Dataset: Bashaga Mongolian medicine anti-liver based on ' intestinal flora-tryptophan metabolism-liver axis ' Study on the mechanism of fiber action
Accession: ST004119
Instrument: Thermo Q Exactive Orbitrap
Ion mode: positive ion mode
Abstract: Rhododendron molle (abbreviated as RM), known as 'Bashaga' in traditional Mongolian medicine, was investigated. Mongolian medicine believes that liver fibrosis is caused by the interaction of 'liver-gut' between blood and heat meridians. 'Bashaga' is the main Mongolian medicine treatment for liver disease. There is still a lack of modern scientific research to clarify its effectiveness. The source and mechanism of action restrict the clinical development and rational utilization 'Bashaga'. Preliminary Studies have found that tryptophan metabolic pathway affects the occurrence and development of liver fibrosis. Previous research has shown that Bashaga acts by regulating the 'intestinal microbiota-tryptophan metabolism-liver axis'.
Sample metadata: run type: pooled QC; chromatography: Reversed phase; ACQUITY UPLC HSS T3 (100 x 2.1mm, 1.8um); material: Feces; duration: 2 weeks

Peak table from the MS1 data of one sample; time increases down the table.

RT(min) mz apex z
3.28 166.991 4.5e5 -
3.28 111.522 3.7e5 -
3.28 153.091 3.5e5 -
3.28 464.276 2.2e5 -
3.28 221.118 2.0e5 -
3.31 164.523 1.8e6 -
3.31 717.467 1.3e6 -
3.31 830.552 8.9e5 -
3.31 324.090 8.2e5 -
3.31 169.076 7.9e5 -
3.31 175.112 7.4e5 -
3.31 328.038 6.0e5 -
3.31 208.097 5.3e5 -
3.31 112.967 4.0e5 -
3.31 165.128 4.0e5 -
3.31 673.289 3.7e5 -
3.31 195.102 3.3e5 -
3.31 143.086 2.2e5 -
3.35 179.107 2.4e6 -
3.35 225.112 2.4e6 -
3.35 340.594 2.1e6 -
3.35 338.069 1.7e6 -
3.35 165.091 1.3e6 -
3.35 207.102 1.2e6 -
3.35 287.012 1.2e6 -
3.35 209.154 1.1e6 -
3.35 161.096 1.0e6 -
3.35 464.335 1.0e6 -
3.35 177.164 9.1e5 -
3.35 137.096 8.6e5 -
3.35 151.112 8.2e5 -
3.35 227.164 6.2e5 -
3.35 189.091 5.9e5 -
3.35 365.254 5.8e5 -
3.35 611.344 5.4e5 -
3.35 401.160 5.3e5 -
3.35 260.222 5.1e5 -
3.35 283.154 4.9e5 -
3.35 303.233 4.9e5 -
3.35 135.081 4.7e5 -
3.35 392.255 4.6e5 -
3.35 117.070 4.3e5 -
3.35 163.148 4.2e5 -
3.35 155.070 4.2e5 -
3.35 265.191 4.1e5 -
3.38 203.143 2.4e6 -
3.38 267.159 2.3e6 -
3.38 159.117 2.1e6 -
3.38 221.154 1.7e6 -
3.38 119.086 1.3e6 -
3.38 270.043 1.2e6 -
3.38 394.280 1.1e6 -
3.38 231.138 9.1e5 -
3.38 622.969 8.7e5 -
3.38 379.306 7.9e5 -
3.38 470.265 7.7e5 -
3.38 255.159 7.3e5 -
3.38 265.144 5.6e5 -
3.38 331.227 5.4e5 -
3.38 293.186 3.9e5 -
3.38 191.143 3.9e5 -
3.38 325.274 3.6e5 -
3.38 223.097 3.5e5 -
3.38 416.320 3.4e5 -
3.38 280.191 2.6e5 -
3.42 450.297 2.0e6 -
3.42 191.082 1.8e6 -
3.42 651.303 1.5e6 1
3.42 205.159 1.0e6 -
3.42 187.148 8.7e5 -
3.42 303.171 5.6e5 -
3.42 532.269 5.0e5 -
3.42 446.295 5.0e5 -
3.42 341.102 4.7e5 -
3.42 201.128 2.9e5 -
3.42 115.055 2.4e5 -
3.45 233.129 9.8e5 -
3.45 331.118 9.7e5 -
3.45 346.259 5.8e5 -
3.45 175.076 5.8e5 -
3.45 219.065 5.3e5 -
3.49 207.066 1.1e6 -
3.49 432.332 8.8e5 -
3.49 390.285 8.2e5 -
3.49 365.196 5.8e5 -
3.52 591.318 2.3e6 1
3.52 426.064 1.8e6 -
3.52 385.037 1.7e6 -
3.52 196.017 1.5e6 -
3.52 439.317 1.2e6 -
3.52 383.205 1.2e6 -
3.52 226.108 1.2e6 -
3.52 150.092 1.1e6 -
3.52 229.144 1.0e6 -
3.52 313.238 9.9e5 -
3.52 371.241 9.1e5 -
3.52 415.318 9.0e5 -
3.52 253.144 9.0e5 -
3.52 327.232 7.9e5 -
3.52 349.259 7.5e5 -
3.52 325.201 7.3e5 -
3.52 149.060 7.1e5 -
3.52 335.186 7.1e5 -
3.52 385.221 6.9e5 -
3.52 389.160 6.3e5 -
3.52 168.102 6.0e5 -
3.52 273.168 5.8e5 -
3.52 297.169 5.2e5 -
3.52 435.286 4.9e5 -
3.52 344.280 4.4e5 -
3.52 374.291 4.3e5 -
3.52 158.191 4.2e5 -
3.52 295.154 4.2e5 -
3.52 355.248 4.1e5 -
3.52 330.264 3.8e5 -
3.52 121.065 3.3e5 -
3.52 157.101 3.0e5 -
3.52 179.143 2.8e5 -
3.52 185.117 2.5e5 -
3.52 347.186 2.5e5 -
3.52 122.060 2.3e5 -
3.56 348.145 2.4e6 -
3.56 445.234 1.5e6 -
3.56 430.317 1.4e6 -
3.56 206.082 1.4e6 -
3.56 621.293 1.3e6 -
3.56 448.280 1.2e6 -
3.56 134.060 1.0e6 -
3.56 251.128 1.0e6 -
3.56 237.149 8.8e5 -
3.56 413.252 8.2e5 -
3.56 331.248 8.1e5 -
3.56 235.133 8.0e5 -
3.56 307.191 7.5e5 -
3.56 151.076 7.3e5 -
3.56 432.296 7.1e5 -
3.56 359.149 7.1e5 -
3.56 241.144 6.6e5 -
3.56 281.175 6.4e5 -
3.56 317.212 6.2e5 -
3.56 289.180 5.9e5 -
3.56 263.164 5.8e5 -
3.56 399.272 5.5e5 -
3.56 247.133 4.7e5 -
3.56 427.231 4.4e5 -
3.56 339.180 4.3e5 -
3.56 235.097 4.1e5 -
3.56 245.154 4.0e5 -
3.56 133.065 3.8e5 -
3.56 123.081 3.6e5 -
3.56 305.175 3.6e5 -
3.56 217.123 3.4e5 -
3.56 465.322 3.4e5 -
3.56 299.185 3.3e5 -
3.56 371.113 3.2e5 -
3.56 177.091 3.2e5 -
3.56 428.301 3.1e5 -
3.56 299.201 3.0e5 -
3.56 425.215 3.0e5 -
3.56 343.212 2.9e5 -
3.56 357.264 2.8e5 -
3.56 215.143 2.6e5 -
3.56 281.139 2.6e5 -
3.56 293.138 2.5e5 -
3.56 425.268 2.4e5 -
3.60 243.088 2.2e6 -
3.60 284.058 1.9e6 -
3.60 391.139 1.7e6 -
3.60 413.121 1.6e6 -
3.60 329.233 1.0e6 -
3.60 435.166 7.4e5 -
3.60 249.112 7.2e5 -
3.60 417.155 6.9e5 -
3.60 453.298 6.4e5 -
3.60 319.166 5.4e5 -
3.60 405.191 4.7e5 -
3.60 273.221 4.6e5 -
3.60 125.096 4.2e5 -
3.60 345.134 3.7e5 -
3.60 407.205 3.7e5 -
3.60 153.055 3.5e5 -
3.60 296.230 3.4e5 -
3.60 171.102 3.0e5 -
3.60 155.107 2.6e5 -
3.60 111.081 2.1e5 -
3.63 237.185 2.2e6 -
3.63 355.118 1.2e6 -
3.67 349.238 2.3e6 1
3.67 197.118 2.1e6 -
3.67 299.092 2.0e6 -
3.67 417.332 2.0e6 1
3.67 422.229 1.7e6 -
3.67 494.311 1.5e6 -
3.67 421.150 1.3e6 -
3.67 347.243 1.3e6 -
3.67 337.238 1.1e6 1
3.67 443.132 1.0e6 -
3.67 265.180 8.1e5 -
3.67 319.227 8.0e5 -
3.67 241.180 6.4e5 -
3.67 323.185 6.3e5 -
3.67 247.170 6.3e5 -
3.67 283.191 5.9e5 -
3.67 225.076 5.4e5 -
3.67 315.232 5.3e5 -
3.67 301.216 5.1e5 -
3.67 424.197 4.7e5 -
3.67 263.128 4.4e5 -
3.67 341.196 4.4e5 -
3.67 449.327 4.2e5 -
3.67 409.221 4.2e5 -
3.67 313.216 3.4e5 -
3.67 433.220 3.3e5 -
3.67 505.315 3.3e5 -
3.67 469.294 3.3e5 -
3.67 297.222 3.2e5 -
3.67 311.185 3.2e5 -
3.67 375.265 3.0e5 -
3.67 377.233 2.9e5 -
3.67 107.050 2.6e5 -
3.67 293.175 2.4e5 -
3.67 455.280 2.2e5 -
3.70 167.071 1.9e6 -
3.70 251.201 1.4e6 -
3.70 517.329 1.4e6 -
3.70 327.217 1.4e6 -
3.70 219.138 1.3e6 -
3.70 269.211 1.2e6 -
3.70 480.318 1.2e6 1
3.70 335.222 1.1e6 -
3.70 321.243 1.1e6 -
3.70 359.270 1.1e6 -
3.70 419.291 9.0e5 -
3.70 653.307 8.6e5 -
3.70 323.258 8.1e5 -
3.70 411.236 7.8e5 -
3.70 541.349 7.4e5 -
3.70 467.276 6.8e5 -
3.70 363.180 5.8e5 -
3.70 326.196 5.6e5 -
3.70 305.248 5.6e5 -
3.70 325.274 5.1e5 -
3.70 463.305 4.8e5 -
3.70 421.258 4.8e5 -
3.70 175.148 4.7e5 -
3.70 414.307 4.5e5 -
3.70 109.102 4.4e5 -
3.70 443.279 4.3e5 -
3.70 391.210 4.2e5 -
3.70 331.191 4.0e5 -
3.70 219.175 3.9e5 -
3.70 345.227 3.7e5 -
3.70 501.320 3.7e5 -
3.70 430.226 3.6e5 -
3.70 123.117 3.5e5 -
3.70 268.155 3.5e5 -
3.70 563.356 3.5e5 -
3.70 473.290 3.4e5 -
3.70 329.212 2.9e5 -
3.70 379.211 2.9e5 -
3.70 283.155 2.9e5 -
3.70 363.311 2.9e5 -
3.70 295.191 2.3e5 -
3.70 219.102 2.3e5 -
3.70 321.207 2.1e5 -
3.74 222.113 1.6e6 -
3.74 137.060 1.4e6 -
3.74 163.076 1.1e6 -
3.74 267.138 6.7e5 -
3.74 399.145 3.0e5 -
3.74 567.187 3.0e5 -
3.74 140.991 2.0e5 -
3.77 239.128 7.6e5 -
3.77 602.223 6.0e5 -
3.77 221.117 5.2e5 -
3.77 203.107 4.5e5 -
3.77 321.170 3.8e5 -
3.77 345.300 3.1e5 -
3.77 114.074 2.8e5 -
3.81 405.264 1.7e6 1
3.81 110.522 1.2e6 -
3.81 366.078 8.1e5 -
3.81 255.065 6.4e5 -
3.81 267.196 4.4e5 -
3.81 334.295 4.4e5 -
3.81 346.165 4.3e5 -
3.81 393.226 4.1e5 -
3.85 387.253 1.6e6 1
3.85 193.086 1.0e6 -
3.85 252.123 9.0e5 -
3.85 339.253 9.0e5 -
3.85 139.112 8.4e5 -
3.85 211.097 7.4e5 -
3.85 157.123 5.2e5 -
3.85 299.237 4.6e5 -
3.85 271.206 4.2e5 -
3.85 487.305 4.1e5 -
3.85 477.284 3.1e5 -
3.85 456.259 2.8e5 -
3.85 171.117 2.5e5 -
3.85 271.649 2.1e5 -
3.88 432.242 1.6e6 -
3.88 455.316 1.5e6 1
3.88 351.217 9.6e5 -
3.88 273.185 9.6e5 -
3.88 124.087 9.4e5 -
3.88 190.050 9.1e5 -
3.88 447.311 8.8e5 -
3.88 351.232 8.2e5 -
3.88 369.242 8.1e5 -
3.88 315.196 7.4e5 -
3.88 427.321 7.3e5 -
3.88 879.381 6.2e5 -
3.88 414.231 5.4e5 -
3.88 409.310 5.0e5 -
3.88 341.248 5.0e5 -
3.88 475.306 4.2e5 -
3.88 475.342 4.0e5 -
3.88 193.159 2.4e5 -
3.92 281.138 1.7e6 -
3.92 139.018 1.7e6 -
3.92 412.306 1.7e6 -
3.92 239.164 1.4e6 -
3.92 609.328 1.4e6 -
3.92 384.238 1.4e6 -
3.92 333.206 1.3e6 1
3.92 333.243 1.2e6 -
3.92 393.311 1.1e6 -
3.92 617.249 1.1e6 -
3.92 440.194 1.1e6 2
3.92 123.041 1.0e6 -
3.92 138.995 1.0e6 -
3.92 406.379 1.0e6 -
3.92 128.143 9.9e5 -
3.92 425.251 9.8e5 -
3.92 293.186 9.0e5 -
3.92 349.201 9.0e5 -
3.92 421.306 8.9e5 -
3.92 445.295 8.8e5 -
3.92 397.257 8.4e5 -
3.92 341.269 7.5e5 -
3.92 359.258 7.5e5 -
3.92 181.086 7.0e5 -
3.92 461.327 6.1e5 -
3.92 441.300 6.0e5 -
3.92 395.241 5.9e5 -
3.92 477.321 5.9e5 -
3.92 423.289 5.9e5 -
3.92 457.295 5.6e5 -
3.92 404.252 5.4e5 -
3.92 459.311 5.3e5 -
3.92 453.336 5.1e5 -
3.92 461.289 5.0e5 -
3.92 205.123 4.8e5 -
3.92 445.332 4.7e5 -
3.92 455.352 4.4e5 -
3.92 491.337 4.2e5 -
3.92 419.242 3.9e5 -
3.92 375.217 3.8e5 -
3.92 433.332 3.6e5 -
3.92 317.248 3.5e5 -
3.92 439.284 3.5e5 -
3.92 425.268 2.9e5 -
3.92 167.982 2.9e5 -
3.92 179.143 1.9e5 -
3.95 305.186 2.0e6 -
3.95 249.112 1.1e6 -
3.95 373.306 1.1e6 -
3.95 269.211 8.4e5 -
3.95 385.238 6.5e5 -
3.95 347.222 6.0e5 -
3.95 430.303 4.4e5 -
3.95 469.332 3.4e5 -
3.99 407.280 1.2e6 -
3.99 403.248 1.1e6 -
3.99 613.359 1.1e6 1
3.99 442.317 1.0e6 -
3.99 503.337 3.4e5 -
3.99 307.263 3.2e5 -
3.99 435.274 3.1e5 -
3.99 112.520 2.5e5 -
3.99 485.289 2.1e5 -
3.99 347.185 1.8e5 -
4.02 401.338 2.5e6 1
4.02 275.201 2.1e6 1
4.02 363.253 2.1e6 1
4.02 363.301 2.0e6 1
4.02 369.225 1.9e6 -
4.02 473.327 1.5e6 1
4.02 269.117 1.2e6 -
4.02 414.322 1.1e6 -
4.02 431.316 8.7e5 -
4.02 329.232 6.8e5 -
4.02 401.268 5.9e5 -
4.02 401.161 5.9e5 -
4.02 471.347 5.3e5 -
4.02 287.201 4.6e5 -
4.02 447.273 3.6e5 -
4.02 257.190 3.1e5 -
4.02 433.295 2.8e5 -
